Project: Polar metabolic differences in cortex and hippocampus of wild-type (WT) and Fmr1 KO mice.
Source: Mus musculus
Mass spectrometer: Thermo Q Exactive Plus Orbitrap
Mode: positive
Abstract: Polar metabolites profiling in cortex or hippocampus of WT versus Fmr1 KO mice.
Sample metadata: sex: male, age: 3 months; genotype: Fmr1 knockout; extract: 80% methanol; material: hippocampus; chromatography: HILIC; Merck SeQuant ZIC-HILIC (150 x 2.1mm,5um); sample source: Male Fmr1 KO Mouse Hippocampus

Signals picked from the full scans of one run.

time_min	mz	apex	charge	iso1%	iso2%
2.06	948.329	1.1e6	1	41	14
2.06	121.029	8.6e5	1	7	-
2.06	198.149	7.7e5	-	-	-
2.13	171.113	2.7e6	-	-	-
2.16	195.123	1.5e6	1	9	-
2.18	308.091	7.7e5	1	14	5
2.18	260.185	7.0e5	-	-	-
2.23	214.091	7.5e5	-	-	-
2.25	104.071	1.6e6	-	-	-
2.30	114.092	1.6e6	-	-	-
2.37	158.096	2.6e6	-	-	-
2.37	86.097	1.2e6	-	-	-
2.42	136.022	9.3e5	-	-	-
2.45	171.149	5.0e6	-	-	-
2.45	144.982	3.4e6	-	-	-
2.45	123.055	1.6e6	-	-	-
2.52	113.108	1.5e6	-	-	-
2.52	168.069	5.9e5	-	-	-
2.59	144.982	9.2e6	1	4	44
2.59	158.096	3.6e6	1	11	-
2.62	157.079	2.1e6	1	7	-
2.62	185.111	9.0e5	-	-	-
2.64	151.096	6.8e5	-	-	-
2.69	298.097	6.1e5	1	13	-
2.71	206.139	1.7e6	1	9	-
2.74	111.092	1.1e6	-	-	-
2.76	144.982	9.1e6	1	4	44
2.76	104.107	1.7e6	-	-	-
2.76	103.956	9.1e5	-	-	-
2.76	86.061	5.8e5	-	-	-
2.76	127.050	5.7e5	-	-	-
2.79	88.076	3.4e6	-	-	-
2.81	178.123	4.1e6	-	-	-
2.81	155.154	3.6e6	1	8	-
2.81	215.154	2.3e6	1	19	-
2.81	111.092	1.9e6	-	-	-
2.81	279.093	9.2e5	1	18	-
2.81	168.069	6.0e5	-	-	-
2.83	123.050	2.0e6	-	-	-
2.88	74.097	5.5e6	-	-	-
2.88	113.108	1.8e6	-	-	-
2.88	530.529	1.2e6	-	-	-
2.93	123.069	7.3e5	-	-	-
2.95	123.063	8.0e5	-	-	-
3.00	123.055	4.1e8	1	7	-
3.00	124.052	3.1e6	1	8	-
3.00	80.050	3.0e6	1	6	-
3.00	96.045	7.0e5	-	-	-
3.03	74.097	4.0e6	-	-	-
3.05	123.051	3.3e6	-	-	-
3.05	123.061	1.1e6	-	-	-
3.05	123.070	5.9e5	-	-	-
3.07	74.097	2.9e7	1	5	-
3.07	171.149	1.0e7	1	11	-
3.07	86.097	8.2e6	-	-	-
3.07	157.079	7.6e6	1	7	-
3.07	104.107	7.3e6	-	-	-
3.07	155.154	4.8e6	1	8	-
3.07	215.154	4.0e6	1	12	-
3.07	199.180	3.3e6	1	12	-
3.07	111.092	3.0e6	1	6	-
3.07	185.111	2.7e6	-	-	-
3.07	159.100	2.5e6	-	-	-
3.07	172.112	2.2e6	-	-	-
3.07	100.112	1.3e6	-	-	-
3.07	72.081	1.2e6	-	-	-
3.07	114.128	1.1e6	-	-	-
3.07	278.038	9.5e5	-	-	-
3.07	115.087	8.9e5	-	-	-
3.07	131.064	8.1e5	-	-	-
3.07	156.042	7.5e5	-	-	-
3.07	168.069	7.1e5	-	-	-
3.07	94.065	6.5e5	-	-	-
3.10	123.052	3.0e6	-	-	-
3.10	246.170	2.0e6	1	18	-
3.12	144.982	5.2e6	1	3	44
3.12	74.097	4.7e6	-	-	-
3.12	530.529	1.6e6	1	34	-
3.12	279.093	1.2e6	1	16	-
3.12	284.331	9.8e5	1	24	-
3.12	158.154	7.9e5	-	-	-
3.12	264.268	6.9e5	-	-	-
3.12	548.540	6.6e5	-	-	-
3.12	103.956	5.7e5	-	-	-
3.17	153.066	9.1e5	-	-	-
3.22	250.093	9.0e5	1	13	-
3.27	146.980	1.4e6	-	-	-
3.29	250.051	7.0e5	-	-	-
3.34	144.982	4.5e6	-	-	-
3.34	146.980	2.0e6	-	-	-
3.39	104.071	1.4e6	-	-	-
3.46	215.154	2.2e6	1	15	-
3.51	144.982	1.2e7	1	5	46
3.51	123.055	1.2e7	-	-	-
3.51	74.097	1.1e7	1	5	-
3.51	158.096	6.1e6	1	12	-
3.51	88.076	4.1e6	-	-	-
3.51	104.107	3.5e6	1	4	-
3.51	111.092	3.1e6	-	-	-
3.51	113.108	2.0e6	-	-	-
3.51	86.097	1.6e6	-	-	-
3.51	98.985	1.0e6	-	-	-
3.51	139.123	9.6e5	-	-	-
3.51	114.128	6.7e5	-	-	-
3.51	172.112	6.6e5	-	-	-
3.51	168.069	6.5e5	-	-	-
3.70	271.074	1.3e6	-	-	-
3.73	232.154	1.0e7	1	11	-
3.73	144.982	7.9e6	1	4	48
3.73	103.956	8.1e5	-	-	-
3.77	158.096	5.0e6	1	12	-
3.77	155.154	3.2e6	1	10	-
3.77	215.154	2.5e6	1	16	-
3.77	104.071	1.0e6	-	-	-
3.77	279.093	8.7e5	-	-	-
3.80	178.123	7.8e6	-	-	-
3.89	104.107	2.1e6	-	-	-
3.94	158.096	6.4e6	1	11	-
3.99	171.149	6.6e6	-	-	-
3.99	144.982	4.4e6	-	-	-
3.99	157.079	3.4e6	-	-	-
3.99	155.154	2.7e6	-	-	-
3.99	146.980	2.1e6	-	-	-
3.99	215.154	1.8e6	-	-	-
3.99	194.084	1.7e6	-	-	-
3.99	268.116	1.3e6	1	11	-
3.99	86.097	1.3e6	-	-	-
3.99	185.111	1.2e6	-	-	-
3.99	150.112	9.1e5	-	-	-
3.99	168.069	8.4e5	-	-	-
4.04	123.055	3.1e6	-	-	-
4.04	268.092	1.1e6	-	-	-
4.09	268.104	1.9e8	1	11	1
4.09	269.101	2.4e6	-	-	-
4.11	146.980	2.0e6	-	-	-
4.11	479.191	1.3e6	-	-	-
4.13	372.077	8.3e5	-	-	-
4.16	104.107	1.3e6	-	-	-
4.16	168.069	6.6e5	-	-	-
4.18	98.985	1.0e6	-	-	-
4.23	178.123	1.4e7	1	11	1
4.23	144.982	6.6e6	1	3	43
4.23	157.079	4.6e6	-	-	-
4.23	162.112	3.7e6	1	7	-
4.23	158.096	2.7e6	1	12	-
4.23	155.154	2.1e6	1	11	-
4.23	114.066	2.0e6	-	-	-
4.23	215.154	1.9e6	1	17	-
4.23	185.111	1.6e6	1	10	3
4.23	279.093	1.3e6	1	22	-
4.23	103.956	9.9e5	-	-	-
4.25	104.071	9.5e5	-	-	-
4.33	120.081	1.2e6	-	-	-
4.33	98.985	9.3e5	-	-	-
4.35	114.066	7.4e6	-	-	-
4.35	123.055	2.7e6	-	-	-
4.37	88.022	5.8e5	-	-	-
4.42	220.118	2.4e7	1	10	1
4.42	136.062	2.3e7	1	6	-
4.42	202.107	1.1e6	-	-	-
4.42	141.066	9.3e5	-	-	-
4.47	144.982	3.3e6	-	-	-
4.47	123.055	2.7e6	-	-	-
4.47	146.980	1.5e6	-	-	-
4.47	115.070	7.3e5	-	-	-
4.49	139.123	8.3e5	-	-	-
4.57	242.100	1.0e6	-	-	-
4.57	121.084	6.8e5	-	-	-
4.59	218.139	1.7e7	1	11	1
4.59	104.107	1.2e6	1	5	-
4.59	98.985	1.1e6	-	-	-
4.61	114.066	3.2e7	1	5	-
4.61	166.072	8.0e5	1	11	-
4.61	113.035	7.9e5	-	-	-
4.66	215.154	1.4e6	1	15	-
4.66	149.023	1.2e6	-	-	-
4.69	144.982	8.8e6	-	-	-
4.69	146.980	3.8e6	-	-	-
4.69	158.096	3.0e6	1	11	-
4.69	103.956	1.4e6	-	-	-
4.69	158.117	1.4e6	-	-	-
4.69	245.149	6.6e5	1	14	-
4.71	241.154	4.2e6	1	13	1
4.73	171.076	6.4e5	1	10	-
4.76	123.055	2.6e6	-	-	-
4.76	250.051	1.5e6	1	8	-
4.78	120.081	2.4e7	1	9	-
4.78	166.086	2.3e7	1	10	-
4.78	212.095	1.8e7	1	7	-
4.78	158.117	1.5e6	1	10	-
4.81	137.046	8.4e6	-	-	-
4.81	113.035	2.4e6	-	-	-
4.81	103.055	2.1e6	1	10	-
4.81	229.154	1.3e6	1	13	-
4.81	102.092	1.2e6	-	-	-
4.83	234.077	2.3e6	1	7	5
4.83	118.065	6.4e5	-	-	-
4.83	86.060	6.3e5	-	-	-
4.85	112.051	8.0e5	-	-	-
4.88	123.055	2.5e6	-	-	-
